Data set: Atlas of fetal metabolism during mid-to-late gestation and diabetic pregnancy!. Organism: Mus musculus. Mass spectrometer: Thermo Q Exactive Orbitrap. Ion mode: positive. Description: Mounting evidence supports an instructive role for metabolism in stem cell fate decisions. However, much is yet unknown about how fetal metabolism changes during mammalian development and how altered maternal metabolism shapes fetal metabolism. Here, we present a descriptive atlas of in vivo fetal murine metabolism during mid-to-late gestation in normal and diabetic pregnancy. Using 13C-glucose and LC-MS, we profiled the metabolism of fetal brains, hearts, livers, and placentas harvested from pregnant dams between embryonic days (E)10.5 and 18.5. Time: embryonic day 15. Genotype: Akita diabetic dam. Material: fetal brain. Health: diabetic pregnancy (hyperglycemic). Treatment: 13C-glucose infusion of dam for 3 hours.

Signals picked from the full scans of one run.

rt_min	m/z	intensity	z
14.05	215.0756	6.9e3	-
14.05	226.1068	5.3e3	-
14.05	141.1018	4.0e3	-
14.11	223.9853	5.8e3	-
14.11	135.0801	4.6e3	-
14.11	286.2000	4.5e3	-
14.17	104.0671	5.1e3	-
14.17	314.1779	3.9e3	-
14.23	337.8975	1.4e5	-
14.23	212.1260	5.8e4	-
14.23	212.0581	5.0e4	-
14.23	359.8793	3.9e4	-
14.23	400.8946	1.4e4	-
14.23	405.8484	8.2e3	-
14.23	92.0708	6.5e3	-
14.23	112.0757	5.1e3	-
14.23	474.8697	4.2e3	-
14.29	354.9240	1.0e5	-
14.29	342.8529	3.5e4	-
14.29	364.8347	3.2e4	-
14.29	212.0685	1.1e4	-
14.29	386.8162	1.0e4	-
14.29	342.2005	7.9e3	-
14.29	468.8561	5.4e3	-
14.29	354.2832	4.6e3	-
14.41	274.1749	6.3e3	-
14.41	211.1687	4.0e3	-
14.47	212.0512	1.8e4	-
14.47	118.0904	4.9e3	-
14.47	175.1073	4.4e3	-
14.52	212.1353	1.7e4	-
14.52	142.0514	5.5e3	-
14.58	121.9728	4.7e3	-
14.58	174.1483	4.1e3	-
14.58	268.1894	3.8e3	-
14.64	193.0942	6.8e4	-
14.64	204.1590	4.2e3	-
14.70	212.1747	5.4e4	-
14.70	118.1200	7.0e3	-
14.70	171.1719	6.1e3	-
14.70	245.1485	5.1e3	-
14.70	170.1282	4.6e3	-
14.81	434.8902	2.4e4	-
14.81	417.8633	1.1e4	-
14.81	439.8460	6.9e3	-
14.81	172.1690	6.0e3	-
14.81	144.1379	5.0e3	-
14.87	212.0149	3.1e4	-
14.87	202.9171	5.1e3	-
14.93	213.1227	4.8e3	-
14.93	206.1384	4.5e3	-
14.98	82.0141	5.6e3	-
14.98	268.1028	4.6e3	-
14.98	180.9034	4.1e3	-
15.04	212.0122	4.7e4	-
15.04	212.0519	1.5e4	-
15.04	432.8852	7.9e3	-
15.04	249.1952	4.3e3	-
15.04	198.0069	4.3e3	-
15.04	166.0493	4.3e3	-
15.10	203.0520	1.5e4	-
15.10	212.0718	1.2e4	-
15.10	280.9826	1.1e4	-
15.10	162.1119	1.1e4	-
15.10	136.9458	6.3e3	-
15.10	541.0410	5.0e3	-
15.16	212.0580	5.1e4	-
15.16	382.1986	5.4e3	-
15.16	240.9971	5.4e3	-
15.16	394.1874	3.6e3	-
15.22	212.1383	1.4e4	-
15.22	710.0747	6.6e3	-
15.22	138.0658	5.4e3	-
15.22	182.1170	3.7e3	-
15.28	212.0097	2.4e4	-
15.34	212.0774	1.6e4	-
15.34	118.0818	5.3e3	-
15.34	103.1231	5.1e3	-
15.34	156.9900	4.8e3	-
15.34	213.0635	4.6e3	-
15.34	462.1445	4.6e3	-
15.34	288.1945	4.4e3	-
15.40	141.0504	4.3e4	-
15.40	118.0731	7.4e3	-
15.40	200.2005	4.6e3	-
15.40	172.1092	3.9e3	-
15.46	621.3169	5.9e3	-
15.46	331.9428	5.3e3	-
15.52	123.0069	5.5e3	-
15.52	100.0244	4.3e3	-
15.57	212.1250	4.1e4	-
15.57	142.1222	5.3e3	-
15.57	118.0905	5.1e3	-
15.64	212.0131	4.3e4	-
15.64	153.0502	5.3e3	-
15.64	203.9929	5.2e3	-
15.69	239.9631	8.9e3	-
15.69	118.0522	6.5e3	-
15.69	245.0190	6.5e3	-
15.69	304.9354	5.7e3	-
15.69	375.9237	4.5e3	-
15.69	220.1321	4.3e3	-
15.75	212.1311	3.8e4	-
15.75	312.9989	5.6e3	-
15.75	334.9596	4.3e3	-
15.81	437.9230	8.5e3	-
15.81	195.9735	6.0e3	-
15.81	279.0921	4.8e3	-
15.81	88.0581	4.3e3	-
15.87	375.9356	2.3e4	-
15.87	221.0162	1.2e4	-
15.87	212.0676	9.7e3	-
15.87	454.8676	6.3e3	-
15.87	178.9024	6.1e3	-
15.87	710.0743	4.8e3	-
15.87	354.2832	4.4e3	-
15.87	262.1232	4.4e3	-
15.87	111.0804	3.9e3	-
15.93	96.9574	1.2e4	-
15.93	72.0813	1.1e4	-
15.93	275.9769	8.9e3	-
15.93	171.0879	6.8e3	-
15.93	104.0990	6.1e3	-
15.93	124.0036	5.9e3	-
15.93	352.9358	5.8e3	-
15.93	226.1790	5.5e3	-
15.98	137.9834	3.9e4	-
15.98	450.0085	6.8e3	-
15.98	175.1072	4.6e3	-
16.04	378.8989	1.8e4	1
16.04	452.8790	1.1e4	-
16.04	240.0471	9.3e3	-
16.11	212.1270	6.8e4	1
16.11	261.1199	4.0e4	-
16.11	403.9360	9.5e3	-
16.11	311.9435	8.7e3	-
16.11	104.0743	4.3e3	-
16.16	212.0134	5.4e4	-
16.16	209.0682	4.3e4	-
16.16	174.0004	1.7e4	-
16.16	202.0679	1.5e4	-
16.16	104.0425	5.9e3	-
16.16	190.1433	5.5e3	-
16.16	214.1792	4.2e3	-
16.16	156.1378	4.2e3	-
16.22	370.9804	1.4e4	-
16.22	197.0082	1.2e4	-
16.22	277.9563	1.1e4	-
16.22	256.9823	9.8e3	-
16.22	223.9791	6.0e3	-
16.22	347.9799	5.8e3	-
16.22	170.1283	4.8e3	-
16.22	169.0465	4.7e3	-
16.22	445.1629	4.7e3	-
16.22	84.0447	4.1e3	-
16.22	204.1589	4.0e3	-
16.28	212.1768	5.3e4	-
16.28	212.1351	2.0e4	-
16.28	373.9434	1.5e4	-
16.28	118.1203	7.2e3	-
16.28	180.0022	6.8e3	-
16.28	419.9133	6.1e3	-
16.28	171.1719	6.0e3	-
16.28	194.0976	5.8e3	-
16.28	188.9571	4.9e3	-
16.28	340.0399	4.1e3	-
16.33	173.1163	8.6e3	-
16.33	232.1170	4.6e3	-
16.33	199.0138	4.6e3	-
16.33	282.9717	4.4e3	-
16.33	353.2053	4.1e3	-
16.33	88.0581	3.8e3	-
16.39	277.0937	1.0e4	-
16.39	216.0473	1.0e4	-
16.39	316.9897	5.0e3	-
16.39	306.1798	4.4e3	-
16.39	230.1739	4.1e3	-
16.45	212.1169	1.4e4	-
16.45	453.9009	9.4e3	-
16.45	154.0857	5.3e3	-
16.45	177.1480	4.5e3	-
16.45	244.2261	4.1e3	-
16.50	274.9928	3.1e4	-
16.50	212.0526	1.6e4	-
16.50	212.1382	1.3e4	-
16.50	247.9818	9.7e3	-
16.50	156.0022	7.7e3	-
16.50	268.1027	4.3e3	-
16.50	298.9583	4.0e3	-
16.56	250.9931	3.1e4	-
16.56	337.8976	4.3e3	-
16.56	153.0502	4.2e3	-
16.62	212.0742	1.6e4	-
16.62	269.0033	1.3e4	-
16.62	335.1561	6.9e3	-
16.62	261.9448	6.8e3	-
16.62	400.8822	5.6e3	-
16.62	213.0636	5.0e3	-
16.62	172.1093	4.5e3	-
16.67	143.0391	1.5e5	1
16.67	197.0162	7.4e4	-
16.67	212.1302	5.3e4	-
16.67	351.9358	3.8e4	-
16.67	346.9804	3.3e4	-
16.67	437.8970	8.0e3	-
16.67	352.9699	7.1e3	-
16.67	199.9792	6.6e3	-
16.67	169.0853	5.4e3	-
16.67	272.2574	4.8e3	-
16.74	198.0003	3.8e4	-
16.74	212.1142	1.6e4	-
16.74	134.0444	5.7e3	-
16.74	103.0867	4.5e3	-
16.74	185.1532	4.4e3	-
16.74	140.9586	4.2e3	-
16.74	138.0658	4.0e3	-
16.79	233.9668	1.5e4	-
16.79	300.9216	1.2e4	-
16.79	359.9206	8.8e3	-
16.79	545.9968	8.6e3	-
16.79	260.9966	6.5e3	-
16.79	299.9551	5.2e3	-
16.79	112.0757	4.3e3	-
16.79	445.0531	4.3e3	-
16.79	174.0128	4.2e3	-
16.79	288.2520	3.9e3	-
16.85	257.9663	8.0e3	-
16.85	253.1464	5.3e3	-
16.85	150.0262	4.7e3	-
16.85	318.9373	4.0e3	-
16.91	251.9771	2.3e4	-
16.91	173.0164	1.7e4	-
16.91	337.9393	6.7e3	-
16.91	156.1378	4.7e3	-
16.91	284.2935	4.3e3	-
16.96	274.9428	1.7e4	-
16.96	294.0239	9.1e3	-
16.96	335.9055	4.3e3	-
16.96	116.0018	4.1e3	-
16.96	213.1227	3.8e3	-
17.02	325.9592	5.7e3	-
17.08	273.9589	5.1e4	-
17.08	538.8371	6.0e3	-
17.08	178.9024	5.6e3	-
17.13	212.0607	5.6e4	-
17.13	102.0130	7.7e3	-
17.13	222.9455	6.9e3	-
17.13	321.9115	5.3e3	-
17.13	161.0496	4.8e3	-
17.13	144.1379	4.7e3	-
17.13	462.8810	4.4e3	-
17.19	212.0141	4.4e4	-
17.19	297.9588	3.6e4	-
17.19	157.0280	1.2e4	-
17.19	438.8384	7.5e3	-
17.19	172.1690	5.2e3	-
17.19	245.1487	4.4e3	-
17.19	286.2000	4.3e3	-
17.25	212.0114	5.1e4	-
17.25	199.9953	1.5e4	-
17.25	212.0683	8.2e3	-
17.25	118.0522	6.2e3	-
17.25	155.9897	5.2e3	-
17.25	462.1443	4.4e3	-
17.25	141.1018	3.8e3	-
17.31	202.9173	5.3e3	-
17.36	374.9017	2.7e4	1
17.36	418.8913	2.5e4	1
17.36	113.0709	5.0e3	-
17.36	244.9324	4.7e3	-
17.36	298.9583	4.5e3	-
17.36	135.0800	4.5e3	-
17.42	120.0234	1.5e4	-
17.42	140.9586	4.6e3	-
17.48	259.9618	4.6e3	-
17.48	180.9034	3.8e3	-
17.54	120.9721	4.9e4	-
17.54	212.1756	4.3e4	-
17.54	219.9821	3.6e4	-
17.54	215.9727	1.0e4	-
17.54	354.0341	4.7e3	-
17.54	223.0496	4.4e3	-
17.54	258.9275	4.3e3	-
17.54	171.1199	4.0e3	-
17.59	195.9821	2.9e4	-
17.59	178.9681	9.0e3	-
17.59	458.8840	7.2e3	-
17.59	260.9109	7.0e3	-
17.59	536.8607	6.3e3	-
17.59	220.9186	5.4e3	-
17.66	340.9143	2.4e4	-
17.66	136.9494	2.0e4	-
17.66	422.8627	1.4e4	-
17.66	196.9662	1.1e4	-
17.66	198.9611	8.1e3	-
17.66	356.0043	7.4e3	-
17.66	278.9268	5.9e3	-
17.66	240.9177	4.8e3	-
17.66	115.0946	4.4e3	-
17.66	138.0701	4.3e3	-
17.71	162.9285	3.7e4	-
17.71	203.9551	3.4e4	-
17.71	162.0700	1.4e4	-
17.71	218.8946	9.6e3	-
17.71	462.8564	6.9e3	-
17.71	161.9982	6.7e3	-
17.77	296.9248	3.0e4	-
17.77	212.1240	2.7e4	-
17.77	378.8728	1.1e4	-
17.77	252.0479	7.1e3	-
17.77	168.0432	7.0e3	-
17.77	251.0535	6.7e3	-
17.77	280.9102	6.4e3	-
17.77	121.9728	6.2e3	-
17.77	244.9015	4.9e3	-
17.83	186.9434	9.4e4	1
17.83	202.9210	8.6e4	-
17.83	212.0596	5.8e4	-
17.83	212.1780	3.7e4	-
17.83	218.9478	3.5e4	-
17.83	164.9295	3.4e4	-
17.83	362.8960	2.1e4	-
17.83	126.0523	1.9e4	-
17.83	406.8858	1.7e4	-
17.83	340.0397	1.2e4	-
17.83	262.9372	1.1e4	-
17.83	306.9271	1.0e4	-
17.83	524.8550	9.9e3	-
17.83	384.9036	9.3e3	-
17.83	298.9206	8.0e3	-
17.83	264.9325	7.9e3	-
17.83	528.8273	6.7e3	-
17.83	122.9696	6.5e3	-
17.83	384.8780	6.1e3	-
17.83	167.0463	6.0e3	-
17.83	266.9136	5.5e3	-
17.83	272.0318	4.3e3	-
17.89	212.1302	4.1e4	-
17.89	296.0501	1.7e4	-
17.89	328.9088	9.7e3	-
17.89	204.9220	6.3e3	-
17.89	95.0397	6.0e3	-
17.89	146.9251	5.9e3	-
17.89	490.8680	5.8e3	-
17.89	187.1071	4.9e3	-
17.89	200.9501	4.7e3	-
17.89	100.0394	4.2e3	-
17.94	226.9356	7.4e4	1
17.94	292.9069	5.0e4	1
17.94	268.8922	4.9e4	-
17.94	212.0626	4.9e4	-
17.94	186.9113	1.4e4	-
17.94	284.9189	1.2e4	-
17.94	362.0215	1.2e4	-
17.94	306.9009	9.7e3	-
17.94	424.0217	9.1e3	-
17.94	450.8490	6.8e3	-
17.94	239.1480	5.3e3	-
17.94	146.1170	5.3e3	-
17.94	240.9423	4.9e3	-
17.94	103.0867	4.3e3	-
18.00	484.8932	4.6e4	-
18.00	206.9427	4.2e4	-
18.00	358.8783	3.4e4	-
18.00	180.9633	3.0e4	-
18.00	308.8845	2.9e4	-
18.00	250.9320	2.5e4	-
18.00	398.8710	2.3e4	-
18.00	374.8555	1.8e4	-
18.00	530.8113	1.7e4	-
18.00	226.9034	1.6e4	-
18.00	414.8480	1.4e4	-
18.00	266.8957	1.0e4	-
18.00	402.0139	9.7e3	-
18.00	162.0448	8.5e3	-
18.00	480.8184	7.4e3	-
18.00	294.9216	5.3e3	-
18.06	89.1076	4.1e4	-
18.06	464.8425	2.4e4	-
18.06	312.9059	2.3e4	-
18.06	356.8956	1.8e4	-
18.06	378.8776	1.8e4	-
18.06	286.9271	1.1e4	-
18.06	546.7908	8.7e3	-
18.06	570.8069	8.4e3	-
18.06	506.8493	8.1e3	-
18.06	118.1202	7.7e3	-
18.06	440.8753	7.0e3	-
18.06	484.8413	6.4e3	-
18.06	550.8104	5.4e3	-
18.11	158.1646	1.9e5	1
18.11	444.8493	1.2e4	-
18.11	678.7842	7.5e3	-
18.11	139.0289	7.0e3	-
18.11	283.2811	5.7e3	-
18.11	144.1378	4.7e3	-
18.17	212.1354	1.2e4	-
18.17	562.8144	7.5e3	-
18.17	517.8626	7.2e3	-
18.17	531.8144	6.9e3	-
